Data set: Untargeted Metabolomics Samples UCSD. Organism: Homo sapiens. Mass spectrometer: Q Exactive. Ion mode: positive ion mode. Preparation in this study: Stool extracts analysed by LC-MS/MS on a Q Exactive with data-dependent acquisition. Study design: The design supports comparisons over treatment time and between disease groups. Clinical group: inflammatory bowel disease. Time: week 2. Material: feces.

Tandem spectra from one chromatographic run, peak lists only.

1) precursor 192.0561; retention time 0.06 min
87.0442 [3]
87.0919 [5]
107.9600 [6]
123.9648 [3]
128.0196 [3]
149.0139 [12]
151.0294 [100]
152.0327 [5]
153.0275 [17]
167.0243 [14]
169.0399 [57]
170.0434 [3]
170.9733 [2]
171.0382 [11]
179.0357 [8]
192.0563 [4]

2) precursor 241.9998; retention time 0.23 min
70.0655 [2]
84.0810 [4]
84.9599 [8]
104.1072 [3]
109.0763 [2]
110.0715 [2]
112.8959 [6]
114.0665 [4]
153.1025 [15]
172.9785 [4]
177.9671 [6]
180.1135 [3]
182.9628 [2]
183.1133 [3]
188.9563 [2]
190.9892 [11]
191.9901 [2]
200.9736 [49]
201.9744 [12]
202.9708 [5]
216.0833 [5]
218.9481 [5]
218.9839 [100]
219.9848 [28]
220.9810 [13]
223.9894 [3]
236.9583 [3]
241.9998 [5]

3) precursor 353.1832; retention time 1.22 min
74.9521 [2]
84.0811 [5]
86.1005 [2]
89.0236 [2]
108.0369 [2]
122.0718 [3]
134.9692 [3]
136.0765 [5]
189.9103 [3]
202.7854 [2]
235.0324 [3]
240.1349 [4]
253.1303 [5]
264.7643 [3]
273.8151 [3]
353.1831 [100]

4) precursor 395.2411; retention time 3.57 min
70.0654 [8]
72.0810 [11]
79.0545 [8]
81.0700 [13]
83.0857 [7]
91.0543 [10]
91.8910 [13]
93.0701 [9]
95.0858 [12]
97.0650 [8]
99.0807 [7]
107.0855 [11]
109.1015 [10]
117.0700 [8]
119.0857 [7]
121.1014 [13]
123.0805 [7]
123.1170 [7]
126.0917 [11]
133.0649 [7]
133.1016 [10]
135.0806 [6]
144.0812 [7]
147.0806 [9]
147.1172 [13]
159.1168 [10]
165.0914 [6]
180.1024 [7]
185.1328 [8]
209.1175 [7]
229.1226 [9]
250.1803 [6]
259.1692 [7]
272.1284 [19]
333.2397 [7]
395.2408 [100]

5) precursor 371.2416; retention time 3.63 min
67.0546 [5]
81.0701 [10]
93.0701 [6]
95.0856 [8]
97.0649 [5]
99.0444 [4]
105.0700 [9]
107.0857 [9]
109.1014 [7]
119.0859 [7]
121.0652 [4]
121.1015 [7]
123.0807 [4]
131.0859 [4]
133.1017 [8]
135.1170 [6]
137.0966 [3]
145.1017 [7]
147.1173 [4]
157.1014 [4]
159.1169 [6]
173.1328 [4]
183.1172 [4]
187.1485 [4]
219.1379 [6]
227.1430 [4]
271.1700 [4]
283.1690 [5]
299.2004 [4]
301.1801 [5]
317.2115 [4]
319.1907 [5]
319.2268 [4]
335.2226 [4]
337.2021 [3]
371.2409 [100]

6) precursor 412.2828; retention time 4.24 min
55.0548 [5]
69.0705 [6]
81.0701 [18]
85.0650 [7]
91.8908 [5]
93.0698 [9]
95.0856 [12]
97.0649 [5]
99.0806 [7]
105.0702 [11]
107.0494 [7]
107.0857 [11]
109.1014 [9]
111.0807 [6]
118.0864 [14]
119.0858 [9]
121.1016 [14]
123.0807 [7]
123.1172 [6]
133.1015 [8]
135.0811 [6]
135.1171 [11]
147.0805 [6]
159.1168 [7]
173.1331 [6]
175.1125 [6]
177.1277 [5]
185.8698 [7]
189.0914 [5]
213.1647 [6]
279.2323 [8]
295.2063 [6]
341.2110 [7]
359.2219 [8]
377.2340 [6]
412.2830 [100]

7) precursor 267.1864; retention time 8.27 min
52.9698 [3]
60.0449 [4]
69.0704 [5]
71.0857 [3]
83.0857 [4]
90.9767 [100]
125.1445 [3]
130.8501 [3]
149.9626 [4]
154.9667 [3]
155.9747 [3]
158.9643 [30]
166.0654 [10]
172.9780 [5]
183.0921 [27]
198.8678 [4]
200.8636 [13]
211.1231 [6]
226.2531 [5]
267.1858 [32]

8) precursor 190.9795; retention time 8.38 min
82.0140 [6]
86.9928 [3]
100.0244 [9]
103.9556 [2]
105.0035 [3]
105.9632 [69]
107.9600 [14]
110.0089 [30]
120.9491 [5]
121.9572 [3]
121.9664 [8]
122.9648 [3]
123.9648 [8]
123.9726 [5]
126.9724 [3]
128.0196 [100]
146.0302 [6]
146.0969 [3]
149.9531 [26]
151.0355 [6]
151.9499 [5]
167.9636 [10]

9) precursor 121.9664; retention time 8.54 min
56.9653 [28]
61.0078 [5]
62.9295 [7]
70.0129 [50]
79.0181 [100]
88.0233 [24]
100.0245 [2]
103.9557 [2]
121.9664 [10]

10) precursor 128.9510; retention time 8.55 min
77.0014 [2]
77.9990 [37]
86.0066 [7]
87.0042 [100]
96.0094 [4]
111.9686 [4]
113.9639 [57]

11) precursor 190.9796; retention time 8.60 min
59.0496 [6]
68.9825 [3]
82.0140 [6]
100.0245 [8]
103.9557 [6]
105.9632 [63]
106.9667 [2]
107.9601 [10]
110.0089 [32]
120.9491 [3]
121.9664 [30]
123.9647 [25]
128.0196 [100]
130.9668 [2]
133.0653 [3]
144.9827 [6]
146.0302 [7]
146.0969 [4]
146.9807 [3]
148.9773 [8]
149.9530 [24]
151.0356 [5]
151.9500 [4]
166.9815 [4]
166.9881 [6]
167.9638 [7]
167.9773 [6]
171.9934 [2]
